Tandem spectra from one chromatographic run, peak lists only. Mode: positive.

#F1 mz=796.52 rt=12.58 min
184.07 58
226.95 54
294.96 39
362.92 48
502.43 32
728.53 45
732.49 34
733.52 36
742.58 34
796.53 100

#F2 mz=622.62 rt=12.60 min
158.96 21
216.92 30
226.95 59
311.30 29
312.30 34
338.34 41
350.18 19
356.36 19
619.53 23
622.61 100

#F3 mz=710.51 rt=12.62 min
54.94 35
158.98 31
164.01 31
184.07 69
214.44 41
226.95 60
235.12 35
667.47 51
707.53 37
710.51 100

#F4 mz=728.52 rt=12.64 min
142.17 41
146.98 39
226.95 75
362.93 54
547.53 41
669.45 80
685.44 100
686.43 69
725.60 44
725.67 40

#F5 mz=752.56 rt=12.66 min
86.59 35
134.13 28
184.07 35
226.95 45
361.27 100
362.92 36
376.29 35
392.30 42
430.91 34
466.34 30

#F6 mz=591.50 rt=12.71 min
145.13 27
158.96 18
226.95 51
285.25 20
311.29 29
438.18 20
535.16 21
550.92 22
591.49 100
591.56 21

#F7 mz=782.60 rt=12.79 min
184.07 100
226.95 57
274.27 15
362.93 19
430.92 23
570.86 14
711.38 14
729.49 16
780.61 14
782.56 16

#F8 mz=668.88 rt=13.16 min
158.96 35
226.95 100
294.94 20
362.93 65
363.93 20
430.92 79
498.90 25
566.89 29
568.90 15
634.89 20

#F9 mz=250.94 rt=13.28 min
59.88 35
146.90 27
158.91 31
158.93 100
174.90 57
176.94 29
194.95 33
195.03 29
199.14 29
215.94 31

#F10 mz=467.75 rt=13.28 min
184.07 51
282.90 50
300.92 58
302.63 60
341.18 100
369.99 57
451.27 46
464.35 90
465.35 50
467.74 56

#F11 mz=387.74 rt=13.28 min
95.09 26
214.91 28
285.17 27
303.19 54
317.18 35
321.20 27
339.22 59
341.18 100
342.18 46
365.76 35

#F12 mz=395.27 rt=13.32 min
138.53 54
157.54 54
278.66 50
285.17 95
303.19 100
313.20 58
325.20 72
357.14 60
384.88 69
386.27 54

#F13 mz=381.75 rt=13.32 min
233.59 28
273.34 27
287.90 27
292.29 27
335.86 28
336.38 29
341.18 100
342.36 27
355.27 30
361.24 29

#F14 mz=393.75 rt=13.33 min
261.66 55
262.16 59
267.16 69
302.14 76
303.18 63
327.16 74
331.21 100
337.19 65
343.19 79
361.21 73

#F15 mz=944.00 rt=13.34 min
204.09 25
349.01 26
642.00 25
655.26 24
752.38 31
761.68 25
781.46 30
821.60 30
843.77 30
944.00 100

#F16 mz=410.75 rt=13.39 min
165.53 60
199.00 53
261.61 58
288.94 57
295.68 57
300.91 63
341.19 100
343.20 82
344.20 62
357.15 93

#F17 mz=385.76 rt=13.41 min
160.14 46
198.97 45
295.95 51
311.47 48
318.90 60
328.93 70
332.22 47
339.88 50
341.17 100
354.87 59

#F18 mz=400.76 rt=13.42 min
195.96 8
256.62 11
341.18 100
342.18 13
343.19 12
358.88 8
359.35 10
366.20 8
374.26 10
380.76 8

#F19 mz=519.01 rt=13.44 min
210.11 60
299.43 60
326.10 63
386.47 100
395.99 62
424.96 64
442.49 60
451.33 65
451.49 92
498.49 90

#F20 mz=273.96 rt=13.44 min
100.86 48
142.12 53
145.10 42
174.90 42
198.93 41
209.92 46
223.92 46
234.95 100
252.96 45
260.90 44

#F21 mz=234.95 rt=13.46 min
113.97 45
121.04 53
135.96 48
156.92 50
167.92 52
180.92 99
191.94 62
194.91 51
198.93 100
216.93 46

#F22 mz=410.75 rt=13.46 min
135.06 47
242.15 49
246.64 54
262.20 54
266.94 53
291.72 50
321.14 49
341.24 100
370.45 53
408.75 49

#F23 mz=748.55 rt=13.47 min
99.12 17
106.05 21
117.60 21
169.63 22
184.07 100
267.27 21
562.53 17
563.54 35
579.71 20
602.24 21

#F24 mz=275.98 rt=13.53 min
111.02 18
158.93 21
166.90 16
195.91 16
216.94 45
230.93 16
234.95 100
252.96 16
258.96 18
261.95 17

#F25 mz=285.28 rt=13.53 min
113.96 40
119.03 36
170.93 35
191.45 35
226.92 39
234.95 100
241.92 40
243.42 36
245.93 42
264.92 44

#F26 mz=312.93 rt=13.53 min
179.46 50
217.97 53
244.89 49
248.92 62
258.90 65
270.68 50
276.91 90
294.92 100
295.92 50
312.92 75

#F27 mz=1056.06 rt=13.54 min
132.92 53
135.05 47
710.68 28
743.67 27
766.85 38
865.59 33
921.56 35
941.57 22
943.99 100
944.99 27

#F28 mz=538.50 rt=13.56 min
95.01 39
386.47 100
395.48 58
395.97 35
404.45 34
404.48 34
410.85 46
446.86 41
451.49 41
464.86 45

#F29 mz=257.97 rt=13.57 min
157.97 50
161.98 48
170.03 49
198.93 67
198.95 53
198.98 49
203.92 57
216.93 82
234.94 100
236.95 50

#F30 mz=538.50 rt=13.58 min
348.47 46
378.49 45
390.47 42
424.99 41
446.85 41
451.49 71
453.99 51
480.47 100
498.49 78
507.49 93

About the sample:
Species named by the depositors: Bryozoan and Tunicates
Acquired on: maXis
Study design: Extracts of bryozoan and tunicate invertebrates from a reef were profiled by UPLC-MS/MS for molecular networking.
Preparation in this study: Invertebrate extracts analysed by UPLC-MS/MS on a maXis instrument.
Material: invertebrate extract (bryozoan or tunicate)
Method: UPLC-MS/MS, maXis
Data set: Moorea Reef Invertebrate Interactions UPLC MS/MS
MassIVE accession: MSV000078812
